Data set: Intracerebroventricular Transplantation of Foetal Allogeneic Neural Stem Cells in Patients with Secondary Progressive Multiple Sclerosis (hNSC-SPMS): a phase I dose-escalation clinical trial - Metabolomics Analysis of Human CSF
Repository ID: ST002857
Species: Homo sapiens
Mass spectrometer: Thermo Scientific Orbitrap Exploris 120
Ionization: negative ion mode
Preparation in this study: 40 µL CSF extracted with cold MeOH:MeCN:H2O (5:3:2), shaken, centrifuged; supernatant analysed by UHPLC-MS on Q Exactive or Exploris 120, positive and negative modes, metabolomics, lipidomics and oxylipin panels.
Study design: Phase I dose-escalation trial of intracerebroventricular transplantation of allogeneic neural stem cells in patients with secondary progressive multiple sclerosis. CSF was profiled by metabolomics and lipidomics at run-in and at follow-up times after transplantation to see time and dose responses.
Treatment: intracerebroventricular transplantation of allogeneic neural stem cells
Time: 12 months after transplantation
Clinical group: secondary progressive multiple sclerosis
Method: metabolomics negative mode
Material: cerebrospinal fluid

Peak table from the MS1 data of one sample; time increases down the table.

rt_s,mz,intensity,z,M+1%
4,93.0207,7.2e4,-,-
8,93.0207,8.8e4,-,-
10,93.0207,7.7e4,-,-
12,94.9806,1.4e5,-,-
14,93.0207,8.2e4,-,-
15,93.0207,9.6e4,-,-
16,93.0207,8.7e4,-,-
17,124.0404,6.0e4,-,-
17,68.0142,1.4e5,-,-
17,116.9725,1.2e5,-,-
23,86.0248,1.2e5,-,-
23,71.0139,7.6e4,-,-
23,116.9725,1.4e5,-,-
24,93.0207,9.2e4,-,-
24,87.0088,1.1e5,-,-
26,112.9857,7.8e4,-,-
27,109.0408,6.9e4,-,-
28,115.0401,1.1e5,-,-
28,112.9857,8.3e4,-,-
29,160.9769,1.1e5,-,-
31,155.0018,1.2e5,-,-
32,114.9341,9.4e4,-,-
32,347.0472,6.6e4,-,-
33,325.0654,4.2e5,1,13
33,68.0142,1.5e5,-,-
33,216.8538,1.9e5,-,-
33,627.2072,8.2e4,-,-
33,403.0087,8.5e5,1,14
33,244.9395,5.2e5,-,-
33,200.9496,2.8e5,-,-
33,156.9599,1.5e5,-,-
33,294.9933,1.2e5,-,-
33,521.6429,8.1e4,-,-
33,432.1260,8.0e4,-,-
33,87.0087,3.1e5,-,-
34,98.9559,5.2e5,-,-
34,185.9550,1.4e5,-,-
34,215.5593,1.4e5,-,-
34,423.0329,1.3e5,-,-
34,291.9447,9.8e4,-,-
34,329.9405,8.6e4,-,-
34,521.0002,7.0e4,-,-
34,271.0572,6.7e4,-,-
34,184.9548,1.3e6,1,4
34,290.9451,8.5e5,1,5
34,213.0017,2.9e5,-,-
34,293.9429,2.4e5,-,-
34,302.0518,1.4e5,-,-
34,274.9722,1.3e5,-,-
34,115.0401,1.2e5,-,-
34,305.0875,9.2e4,-,-
34,124.0404,7.1e4,-,-
34,482.9653,6.9e4,-,-
34,182.9602,6.1e4,-,-
34,345.9046,2.8e5,-,-
34,118.9421,1.2e5,-,-
34,73.0295,1.2e5,-,-
34,405.0286,9.8e4,-,-
34,197.8854,9.3e4,-,-
34,151.0381,6.1e4,-,-
34,87.0087,4.2e5,-,-
34,259.8394,1.5e5,-,-
34,551.0304,1.4e5,-,-
34,439.9636,1.3e5,-,-
34,168.9993,1.2e5,-,-
34,272.9344,9.4e4,-,-
34,178.9507,9.3e4,-,-
34,256.9395,8.9e4,-,-
34,178.9632,8.3e4,-,-
34,443.8717,8.0e4,-,-
34,358.5369,7.1e4,2,33
34,387.0353,6.3e4,-,-
35,196.8853,9.2e5,-,-
35,328.9426,2.4e5,-,-
35,326.9341,2.2e5,-,-
35,366.8886,1.8e5,-,-
35,220.9217,1.7e5,-,-
35,140.9649,1.4e5,-,-
35,464.8562,1.3e5,-,-
35,404.9287,1.2e5,-,-
35,115.0765,1.2e5,-,-
35,494.8863,1.1e5,-,-
35,330.9381,1.1e5,-,-
35,241.8937,9.1e4,-,-
35,292.8956,7.4e4,-,-
35,443.0614,7.0e4,-,-
35,461.6479,7.0e4,-,-
35,435.0451,5.8e5,-,-
35,292.9449,5.6e5,-,-
35,203.9474,4.1e5,-,-
35,247.9372,4.1e5,-,-
35,310.9532,2.5e5,-,-
35,353.8990,1.9e5,-,-
35,254.9493,1.6e5,-,-
35,116.9492,1.6e5,-,-
35,250.9324,1.3e5,-,-
35,276.8422,1.2e5,-,-
35,447.9590,9.5e4,-,-
35,247.4381,9.2e4,-,-
35,158.9598,9.1e4,-,-
